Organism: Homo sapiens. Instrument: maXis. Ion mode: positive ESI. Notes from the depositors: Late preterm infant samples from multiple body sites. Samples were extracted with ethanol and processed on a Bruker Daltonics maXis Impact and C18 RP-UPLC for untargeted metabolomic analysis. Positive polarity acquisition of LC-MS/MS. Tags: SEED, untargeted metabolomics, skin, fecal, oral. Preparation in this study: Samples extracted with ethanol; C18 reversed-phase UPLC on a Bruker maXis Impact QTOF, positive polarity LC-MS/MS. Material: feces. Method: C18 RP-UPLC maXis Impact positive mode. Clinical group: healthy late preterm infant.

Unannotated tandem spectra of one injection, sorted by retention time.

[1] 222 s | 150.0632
DOMINANT, over 70%	105.0346
MINOR, 10 to 30%	77.0389 95.0490
TRACE, up to 10%	78.0416 96.0509 106.0377 150.0636

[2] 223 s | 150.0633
DOMINANT, over 70%	105.0350
MAJOR, 30 to 70%	95.0491
MINOR, 10 to 30%	77.0390
TRACE, up to 10%	78.0420 96.0525 106.0370 150.0631

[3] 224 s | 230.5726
DOMINANT, over 70%	105.0331
MAJOR, 30 to 70%	149.0604 215.0236
MINOR, 10 to 30%	95.0473 179.0016 197.0126
TRACE, up to 10%	77.0382 106.0377 117.0000 119.0007 150.0624 160.9916 161.9917 163.0219 180.0056 181.0391 198.0152 201.0087 216.0269

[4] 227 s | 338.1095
DOMINANT, over 70%	338.1096
MAJOR, 30 to 70%	144.0779 149.0106 215.0246 236.1165
MINOR, 10 to 30%	116.0724 191.0261 285.0649

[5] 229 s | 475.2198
DOMINANT, over 70%	229.0983
MAJOR, 30 to 70%	184.0759 472.2572
MINOR, 10 to 30%	130.0651 156.0826 183.0928 230.1000 472.7593
TRACE, up to 10%	86.0977 116.0536 120.0806 172.1141 185.0797 186.1095 188.0714 213.1007 213.1271 219.1500 220.1514 233.0818 257.0911 265.1409 281.1525 292.1031 299.1397 342.1814 473.2633 475.2231

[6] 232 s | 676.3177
DOMINANT, over 70%	365.1376
MAJOR, 30 to 70%	185.1652 333.0646
MINOR, 10 to 30%	86.0967 213.1601 337.1064 366.1422
TRACE, up to 10%	72.0810 132.1011 149.0612 163.0744 186.1716 198.0894 213.1242 233.0968 311.0837 333.0040 334.0690 338.1038 363.1812 365.0226 365.1952 367.1530 367.2104 464.1666 619.7803 620.2682 676.3187

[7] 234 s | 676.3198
DOMINANT, over 70%	365.1371
MAJOR, 30 to 70%	337.1066
MINOR, 10 to 30%	333.0630 366.1405
TRACE, up to 10%	120.0801 144.0802 149.0587 163.0762 185.0727 185.1639 213.1210 229.1527 316.1696 317.1641 334.0697 335.2541 338.1060 363.1783 365.0240 367.2061 371.2105 660.3319 674.2851 674.3637

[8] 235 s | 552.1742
DOMINANT, over 70%	309.0878
MAJOR, 30 to 70%	263.0828 281.0933 392.1266
MINOR, 10 to 30%	291.0780 310.0905 393.1277 420.1220
TRACE, up to 10%	199.1789 227.1771 229.1555 264.0854 282.0976 283.0951 292.0845 308.1053 311.0931 338.1094 339.1149 347.1105 374.1166 375.1119 377.1268 394.1266 421.1247 517.1451 534.1667 552.1769

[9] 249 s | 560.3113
DOMINANT, over 70%	337.1064
MAJOR, 30 to 70%	136.0755 144.0810 156.0804 183.0912 185.1663 213.1607 226.1234 342.1819
MINOR, 10 to 30%	86.0962 137.0780 227.1291 243.1499 249.1084 249.1580 250.1635 251.1701 279.1652 280.1738 289.1561 312.2307 315.1388 316.1330 316.1678 330.1795 338.1075 341.1835 343.1891

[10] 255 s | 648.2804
DOMINANT, over 70%	337.1071
MINOR, 10 to 30%	338.1094 648.2792
TRACE, up to 10%	110.0691 149.0602 156.0770 183.0915 184.0755 227.1141 309.0884 313.1210 335.1862 339.1099 342.1826 343.1767 394.1791 554.2484 555.2515 572.2550 573.2574 620.2857 621.2911 646.2793

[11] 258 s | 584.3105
DOMINANT, over 70%	156.0811
MAJOR, 30 to 70%	398.2087
MINOR, 10 to 30%	157.0847 183.0914 342.1815 399.2108
TRACE, up to 10%	129.0683 149.0599 158.0948 168.0810 184.0951 239.1201 249.1016 267.1104 267.1554 301.1571 305.0920 318.1812 324.1958 337.1122 343.1884 408.1982 425.2264 558.0157 567.2779 568.2914 581.3615 584.3111

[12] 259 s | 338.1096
DOMINANT, over 70%	226.0181 338.1093
MAJOR, 30 to 70%	85.0285 130.0642 141.1025 156.0808 159.0922 335.1860 336.1910
MINOR, 10 to 30%	86.0938 105.0361 182.1186 183.0934 215.0237

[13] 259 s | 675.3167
DOMINANT, over 70%	342.1832
MAJOR, 30 to 70%	144.0811 183.0922 358.1407 365.1359
MINOR, 10 to 30%	156.0805 159.0927 171.0902 313.1557 316.1665 317.1151 330.1836 334.1411 337.1062 343.1872 344.1262 675.3160
TRACE, up to 10%	145.0845 170.0594 184.0946 301.1574 318.1779 328.1640 329.1153 332.1274 346.1423 359.1466 660.3361

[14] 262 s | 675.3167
DOMINANT, over 70%	365.1359
MAJOR, 30 to 70%	144.0823 337.1076 342.1833
MINOR, 10 to 30%	183.0915 204.0895 317.1123 334.1436 343.1839 358.1390 366.1406 675.3127
TRACE, up to 10%	126.0549 130.0680 138.0554 156.0822 159.0907 163.0760 171.0925 186.0733 271.1251 299.1443 313.1550 316.1692 329.1155 330.1794 338.1094 359.1479

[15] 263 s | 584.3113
DOMINANT, over 70%	156.0808
MAJOR, 30 to 70%	398.2093
MINOR, 10 to 30%	157.0836 183.0916 239.1181 342.1811 352.2236 558.0203
TRACE, up to 10%	86.0983 159.0933 184.0937 187.1048 199.1879 243.1341 246.9831 267.1563 337.1020 343.1853 353.2260 399.2118 411.2088 455.9738 465.3109 487.1732 581.3693 582.2993 582.3649 584.3112

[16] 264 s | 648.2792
DOMINANT, over 70%	337.1062
MINOR, 10 to 30%	338.1099 648.2780
TRACE, up to 10%	149.0594 156.0769 175.0979 184.0758 227.1129 309.0883 333.1832 335.1833 339.1138 342.1828 343.1849 388.2353 394.1790 395.1833 572.2624 577.2535 620.2859 621.3004 646.3964

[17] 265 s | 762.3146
DOMINANT, over 70%	342.1824
MAJOR, 30 to 70%	184.0763
MINOR, 10 to 30%	183.0926 315.1171 343.1868 393.1454 630.2566 762.3127
TRACE, up to 10%	130.0658 133.0625 156.0837 170.0601 185.0783 244.0946 261.0929 262.1024 287.1225 301.1517 316.1161 344.1844 370.1792 394.1470 444.1599 473.2231 501.2195 576.2137 577.2211 631.2698

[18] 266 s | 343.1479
DOMINANT, over 70%	105.0338 163.0746
MAJOR, 30 to 70%	202.0626
MINOR, 10 to 30%	154.0653 164.0783
TRACE, up to 10%	106.0356 111.0831 123.0813 133.0980 156.0576 157.0959 165.1339 167.0271 184.0513 211.0623 229.0746 230.0573 247.0862 262.1438 297.1318

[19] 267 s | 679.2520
DOMINANT, over 70%	365.1383
MAJOR, 30 to 70%	337.1049
MINOR, 10 to 30%	358.1399 366.1402
TRACE, up to 10%	144.0628 144.0818 145.0815 156.0801 159.0893 183.0940 301.1630 338.1102 342.1826 343.1822 359.1487 367.1490 391.1917 676.3122 677.3593

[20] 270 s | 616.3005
DOMINANT, over 70%	184.0770
MAJOR, 30 to 70%	342.1806
MINOR, 10 to 30%	156.0805 183.0926 185.0801 343.1878 477.9908 540.0073 558.0190
TRACE, up to 10%	211.0854 285.1248 295.1064 299.1399 301.1559 310.2138 313.1170 323.1064 337.1043 338.2048 351.9564 370.1762 393.9726 398.2109 413.9776 415.9740 455.9939 475.9972 616.2940

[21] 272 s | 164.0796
DOMINANT, over 70%	105.0345
MINOR, 10 to 30%	77.0385 95.0488
TRACE, up to 10%	78.0437 84.9609 96.0540 106.0384

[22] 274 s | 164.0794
DOMINANT, over 70%	105.0347
MINOR, 10 to 30%	77.0395 95.0486
TRACE, up to 10%	84.9604 106.0380

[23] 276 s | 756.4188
DOMINANT, over 70%	544.2622
MAJOR, 30 to 70%	185.1652 213.1604 316.1515 328.1879 332.1115 429.2382 431.1782 445.1969 643.3330 657.3516 756.4165
MINOR, 10 to 30%	86.0967 215.1042 217.0831 229.1194 312.2277 314.1010 403.1837 427.1817 432.1824 441.2742 446.1976 516.2701 526.2501 545.2676 644.3358 658.3566

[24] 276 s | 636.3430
DOMINANT, over 70%	342.1830
MAJOR, 30 to 70%	183.0928
MINOR, 10 to 30%	136.0759 144.0815 156.0809 301.1567 316.1677 343.1862
TRACE, up to 10%	148.0782 157.0780 168.0818 171.0924 184.0953 185.1078 199.1089 245.1661 261.1110 273.1623 295.1673 296.1736 307.1644 313.1535 314.1586 330.1844 344.1885 397.6900 399.0782 636.3420

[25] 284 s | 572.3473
DOMINANT, over 70%	337.1066
MAJOR, 30 to 70%	261.1119 342.1837 355.2659
MINOR, 10 to 30%	183.0925 356.2691 365.1361 373.2773
TRACE, up to 10%	144.0797 149.0615 156.0819 157.0816 168.0829 184.0814 213.1610 262.1146 272.2025 316.1653 330.1893 337.2542 338.1108 343.1899 357.2588 366.1433 373.2324 387.2101 520.3071

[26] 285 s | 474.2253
DOMINANT, over 70%	194.1192 263.0827 281.1506
MAJOR, 30 to 70%	281.0934 291.1360
MINOR, 10 to 30%	168.0668 253.1547 264.0864 282.1546 292.1382 309.0872 310.0919
TRACE, up to 10%	116.0533 124.0416 125.0462 126.0566 140.0693 172.1164 195.1219 206.0860 225.0868 233.0775 235.0792 261.1104 282.0943 291.0745 309.1497 472.1497

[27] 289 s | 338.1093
DOMINANT, over 70%	338.1110
MAJOR, 30 to 70%	245.0710 291.1128
MINOR, 10 to 30%	85.0283 183.1188 215.0242 227.0609 227.1436 273.1039

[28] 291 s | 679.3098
DOMINANT, over 70%	365.1378
MAJOR, 30 to 70%	260.1082 337.1056
MINOR, 10 to 30%	338.1127 366.1419 418.2166
TRACE, up to 10%	198.0799 216.1004 217.0818 232.1136 259.1240 261.1100 270.0920 299.1404 301.1567 335.1760 363.1845 367.1461 388.1709 419.2175 574.2609 679.3052

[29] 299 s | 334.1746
DOMINANT, over 70%	149.0602
MINOR, 10 to 30%	105.0339 150.0641
TRACE, up to 10%	98.9734 106.0383 119.0856 145.1045 147.1123 190.9817 197.0138 199.1506 208.9978 215.0223 219.1397 228.1468 233.0659 237.1532 246.1552

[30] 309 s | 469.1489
DOMINANT, over 70%	469.1497
MINOR, 10 to 30%	357.2807
TRACE, up to 10%	107.0858 129.0492 147.1191 149.1335 161.1310 167.1098 172.1185 175.1438 181.1220 195.1399 207.1382 212.1328 233.0795 243.2075 247.1738 261.1087 275.2073 277.0696 279.0758 289.2076 310.1564 347.1068 381.0995

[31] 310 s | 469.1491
DOMINANT, over 70%	469.1487
MAJOR, 30 to 70%	357.2821
TRACE, up to 10%	149.1329 161.1345 163.1492 233.0771 247.1679 261.1093 381.0951

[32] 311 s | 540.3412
DOMINANT, over 70%	162.1133
MINOR, 10 to 30%	86.0952 185.1666 187.1086 213.1612 215.1040 328.1878
TRACE, up to 10%	163.1153 229.1173 283.1689 333.1695 337.1039 339.1861 483.2143

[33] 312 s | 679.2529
DOMINANT, over 70%	365.1375
MAJOR, 30 to 70%	337.1059
MINOR, 10 to 30%	366.1391
TRACE, up to 10%	338.1083 367.1456

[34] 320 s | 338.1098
DOMINANT, over 70%	338.1084
MAJOR, 30 to 70%	85.0280
MINOR, 10 to 30%	105.0708 131.0860 133.1024 149.0141 197.0152 215.0180 331.2180

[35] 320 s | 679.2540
DOMINANT, over 70%	365.1382
MAJOR, 30 to 70%	337.1064
MINOR, 10 to 30%	366.1397
TRACE, up to 10%	204.0913 338.1075 367.1439 383.1728

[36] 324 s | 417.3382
DOMINANT, over 70%	263.0833
MAJOR, 30 to 70%	281.0927
MINOR, 10 to 30%	309.0892
TRACE, up to 10%	105.0340 145.1028 157.0997 173.1315 199.1456 206.0857 207.0930 235.0923 247.0927 291.0777 376.1677 381.3219 383.2960 387.2082 389.2243 399.3247

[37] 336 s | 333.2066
DOMINANT, over 70%	149.0602
MINOR, 10 to 30%	105.0336 150.0636
TRACE, up to 10%	93.0700 95.0850 106.0391 149.0131 197.0124 215.0243 217.0794 333.2049

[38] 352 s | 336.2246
DOMINANT, over 70%	105.0331 149.0599 294.2453 336.2233
MAJOR, 30 to 70%	79.0529 149.0143 150.0632 163.0744 179.0020 197.0159 215.0242
MINOR, 10 to 30%	93.0703 119.0852 131.0878 161.1305 180.1420 331.2135

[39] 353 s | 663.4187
DOMINANT, over 70%	369.1974
MINOR, 10 to 30%	269.1093 273.1009 285.1011 287.1194 351.1875 353.2007 370.2013 371.2114 387.2064 663.4187
TRACE, up to 10%	229.0766 247.0824 255.0880 270.1099 288.1220 303.1151 304.1149 335.2237 337.1056 351.1247 352.1924 354.2070 367.1798 372.2191 388.2090 392.2165 622.0283

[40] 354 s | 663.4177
DOMINANT, over 70%	369.1953
MAJOR, 30 to 70%	387.2094
MINOR, 10 to 30%	269.1087 273.0993 285.1035 287.1231 337.1064 351.1878 353.2041 370.2016 371.2130 663.4171
TRACE, up to 10%	255.0910 303.1155 321.2171 333.1842 335.2222 366.1464 389.2178 622.0340 661.3563

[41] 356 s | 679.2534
DOMINANT, over 70%	365.1382
MAJOR, 30 to 70%	337.1073
MINOR, 10 to 30%	338.1104 366.1410
TRACE, up to 10%	337.2375 367.1440 407.0519 677.4189

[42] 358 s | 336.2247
DOMINANT, over 70%	150.0642 179.0019 336.2264
MAJOR, 30 to 70%	95.0859 105.0340 149.0152 197.0085 215.0226 247.0850

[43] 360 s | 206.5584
DOMINANT, over 70%	105.0348 197.0133
MAJOR, 30 to 70%	77.0390 179.0018
MINOR, 10 to 30%	95.0493 160.9937
TRACE, up to 10%	106.0389 117.0024 147.9841 150.9864 168.9905 184.0059 198.0173

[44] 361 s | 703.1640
DOMINANT, over 70%	407.0592
MAJOR, 30 to 70%	409.0573
MINOR, 10 to 30%	389.0487 408.0630
TRACE, up to 10%	149.0601 197.0156 215.0240 267.0550 285.0657 286.0669 371.0808 390.0515 391.0453 392.0519 410.0595 411.0529 425.0684 430.0778

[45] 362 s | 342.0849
DOMINANT, over 70%	105.0339
MAJOR, 30 to 70%	149.0601
MINOR, 10 to 30%	150.9845 163.0768 195.0120 212.9854 239.0006 283.0296
TRACE, up to 10%	77.0386 95.0490 106.0377 150.0627 151.9881 164.0789 168.9955 177.0010 194.9765 195.9801 210.9894 213.9898 220.9926 229.0016 230.9955 240.0014 257.0127 265.0126 284.0309 285.0290

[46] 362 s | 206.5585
DOMINANT, over 70%	105.0343 197.0128
MAJOR, 30 to 70%	179.0027
MINOR, 10 to 30%	77.0376 95.0484 150.9833 160.9930
TRACE, up to 10%	106.0370 117.0020 132.9739 168.9942 198.0165

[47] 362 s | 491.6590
DOMINANT, over 70%	334.0984
MAJOR, 30 to 70%	105.0334 149.0603
MINOR, 10 to 30%	215.0242 335.1023 371.0835 475.1086
TRACE, up to 10%	106.0371 150.0642 160.9920 179.0024 197.0125 216.0281 249.0447 267.0553 273.0788 285.0658 286.0700 336.0953 345.0682 372.0844 389.0926 390.0970 476.1135 477.1155

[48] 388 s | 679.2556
DOMINANT, over 70%	365.1382
MAJOR, 30 to 70%	337.1057
MINOR, 10 to 30%	338.1093 366.1399
TRACE, up to 10%	335.1880 337.0481 353.2019 367.1521

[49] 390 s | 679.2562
DOMINANT, over 70%	365.1382
MAJOR, 30 to 70%	337.1074
MINOR, 10 to 30%	338.1103 366.1423
TRACE, up to 10%	335.1980 339.1080 353.2018 363.2171 367.1481

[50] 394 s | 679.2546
DOMINANT, over 70%	337.1071 365.1381
MINOR, 10 to 30%	338.1105 366.1408
TRACE, up to 10%	317.1803 335.1906 335.2184 336.1942 339.1151 353.1973 354.1962 365.0764 367.1447 383.1983 659.3254 660.3367 677.3397

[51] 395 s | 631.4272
DOMINANT, over 70%	335.1917 353.2023
MINOR, 10 to 30%	317.1803 336.1952 337.1083 354.2069
TRACE, up to 10%	163.0808 318.1841 335.1117 337.2064 337.2314 338.1113 339.1826 355.2101 365.1384 371.2117 595.4034 615.3250
